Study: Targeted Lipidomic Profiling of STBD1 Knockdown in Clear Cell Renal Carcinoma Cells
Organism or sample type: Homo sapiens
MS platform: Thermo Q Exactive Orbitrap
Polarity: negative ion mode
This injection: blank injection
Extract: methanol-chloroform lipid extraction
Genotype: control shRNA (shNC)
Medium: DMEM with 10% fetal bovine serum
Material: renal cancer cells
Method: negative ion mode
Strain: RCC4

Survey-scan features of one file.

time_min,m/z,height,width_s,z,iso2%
8.69,371.901,2.2e4,10,-,-
8.69,202.939,1.9e4,10,-,-
8.69,860.582,1.9e4,6,-,-
8.69,708.498,1.8e4,11,-,-
8.72,964.551,1.0e5,11,1,19
8.72,1032.539,6.6e4,10,1,-
8.72,520.910,6.1e4,28,-,-
8.72,918.472,5.4e4,12,1,-
8.72,843.537,4.1e4,8,-,-
8.72,367.264,3.6e4,16,-,-
8.72,229.920,2.5e4,13,-,-
8.72,233.154,2.3e4,13,-,-
8.72,265.851,2.3e4,12,-,-
8.72,257.212,1.9e4,12,-,-
8.72,269.176,1.7e4,7,-,-
8.74,761.582,8.1e4,8,1,-
8.74,850.484,7.0e4,8,1,-
8.74,221.842,5.0e4,33,-,-
8.74,588.898,3.8e4,13,-,-
8.74,820.548,2.8e4,10,-,-
8.74,474.286,2.7e4,15,-,-
8.74,823.486,2.0e4,8,-,-
8.74,207.139,1.9e4,13,-,-
8.74,227.165,1.7e4,10,-,-
8.74,257.939,1.2e4,10,-,-
8.77,900.497,7.8e4,8,1,-
8.77,249.970,6.1e4,11,-,-
8.77,968.484,4.4e4,7,-,-
8.77,326.221,2.5e4,12,-,-
8.77,487.322,2.4e4,15,-,-
8.77,205.839,2.1e4,12,-,-
8.77,254.926,1.7e4,10,-,-
8.77,213.077,1.6e4,10,-,-
8.77,257.819,1.5e4,12,-,-
8.77,471.332,1.4e4,13,-,-
8.85,338.197,8.7e4,12,-,-
8.88,801.566,8.1e4,24,-,-
8.90,810.565,1.1e5,17,-,-
8.93,601.535,1.0e5,8,-,-
8.93,1137.540,7.5e4,22,-,-
8.95,315.254,6.5e4,14,-,-
8.98,858.550,1.1e5,5,-,-
8.98,991.537,9.3e4,16,-,-
9.00,808.511,1.1e5,6,1,-
9.00,955.553,1.0e5,6,1,-
9.00,896.564,6.6e4,10,1,-
9.00,367.264,6.0e4,23,-,-
9.00,1259.798,5.4e4,5,-,-
9.00,993.531,5.2e4,16,-,-
9.00,868.600,4.9e4,6,-,-
9.00,1205.527,4.1e4,10,-,-
9.00,949.553,3.5e4,21,-,-
9.00,239.129,2.4e4,28,-,-
9.03,922.579,3.3e4,16,-,-
9.03,248.799,3.3e4,8,-,-
9.03,806.547,3.2e4,11,-,-
9.06,491.359,8.3e4,11,-,-
9.06,1278.477,5.8e4,10,-,-
9.06,707.523,4.1e4,6,-,-
9.06,582.511,3.6e4,7,-,-
9.06,283.170,3.3e4,29,-,-
9.06,225.113,1.8e4,8,-,-
9.09,884.563,1.0e5,13,-,-
9.09,875.567,9.9e4,11,1,-
9.09,900.499,9.8e4,8,1,-
9.09,905.538,6.4e4,7,-,-
9.09,215.868,4.9e4,11,-,-
9.09,968.484,4.5e4,8,-,-
9.09,289.885,2.5e4,23,-,-
9.09,396.891,2.4e4,6,-,-
9.09,215.092,2.2e4,21,-,-
9.09,335.891,2.2e4,7,-,-
9.09,326.221,2.1e4,21,-,-
9.11,786.566,6.0e4,20,-,-
9.11,826.563,4.4e4,11,-,-
9.11,646.482,3.2e4,7,-,-
9.11,439.888,1.7e4,23,-,-
9.14,830.553,6.9e4,18,1,-
9.14,880.568,5.4e4,11,-,-
9.14,310.931,4.1e4,28,-,-
9.14,794.529,3.4e4,6,-,-
9.14,238.932,3.3e4,21,-,-
9.14,325.862,3.0e4,21,-,-
9.14,800.546,2.2e4,13,-,-
9.17,767.509,6.0e4,8,1,-
9.17,981.503,4.6e4,8,1,-
9.17,782.638,4.3e4,20,-,-
9.17,763.598,3.6e4,11,-,-
9.17,1061.516,3.6e4,15,-,-
9.17,381.280,3.2e4,23,-,-
9.17,243.196,3.1e4,24,-,-
9.17,227.092,2.4e4,10,-,-
9.17,313.202,1.9e4,15,-,-
9.19,921.524,1.1e5,8,1,-
9.19,989.509,7.5e4,8,1,-
9.19,1135.515,5.6e4,8,1,-
9.19,898.541,4.6e4,13,-,-
9.19,1057.500,3.7e4,6,-,-
9.19,787.536,2.4e4,21,-,-
9.19,907.587,2.2e4,11,-,-
